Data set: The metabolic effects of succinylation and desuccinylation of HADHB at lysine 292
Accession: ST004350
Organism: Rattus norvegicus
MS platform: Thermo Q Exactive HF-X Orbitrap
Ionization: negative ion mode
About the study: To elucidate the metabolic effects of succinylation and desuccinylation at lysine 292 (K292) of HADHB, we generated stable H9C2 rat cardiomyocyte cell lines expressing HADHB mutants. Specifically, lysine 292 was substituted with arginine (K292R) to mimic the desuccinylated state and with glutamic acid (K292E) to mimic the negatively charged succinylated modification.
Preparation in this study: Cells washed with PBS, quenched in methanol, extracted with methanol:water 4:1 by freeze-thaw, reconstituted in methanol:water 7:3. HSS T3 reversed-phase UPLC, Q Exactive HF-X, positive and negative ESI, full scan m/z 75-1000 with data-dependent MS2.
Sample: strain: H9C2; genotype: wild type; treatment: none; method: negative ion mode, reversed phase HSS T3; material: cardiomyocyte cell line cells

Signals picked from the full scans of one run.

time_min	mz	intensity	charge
5.27	180.989	5.1e5	-
5.28	329.233	3.9e6	1
5.28	292.158	2.9e6	-
5.28	241.108	1.5e6	-
5.28	166.086	1.3e6	-
5.28	290.124	7.8e5	-
5.28	91.027	4.7e5	-
5.30	267.160	2.8e6	-
5.30	290.196	1.2e6	-
5.30	320.148	9.4e5	-
5.30	151.050	5.1e5	-
5.31	231.064	4.2e6	1
5.31	338.178	3.7e6	1
5.31	344.188	3.1e6	1
5.31	171.979	2.2e6	-
5.31	199.804	1.2e6	-
5.31	525.304	9.6e5	-
5.31	207.066	7.4e5	-
5.31	158.126	5.1e5	-
5.32	267.123	3.1e6	-
5.32	301.005	1.8e6	-
5.32	162.838	1.2e6	-
5.32	266.211	5.5e5	-
5.33	83.024	2.4e6	-
5.33	378.993	1.0e6	-
5.33	109.040	6.6e5	-
5.33	666.235	6.1e5	-
5.33	96.008	4.8e5	-
5.33	103.002	4.7e5	-
5.33	255.822	4.6e5	-
5.35	187.134	3.4e6	1
5.35	195.810	2.0e6	-
5.35	281.139	1.9e6	-
5.35	465.310	9.9e5	-
5.35	265.109	9.2e5	-
5.35	146.965	7.8e5	-
5.35	443.169	7.1e5	-
5.35	177.912	6.5e5	-
5.35	117.074	4.7e5	-
5.36	197.807	2.7e6	-
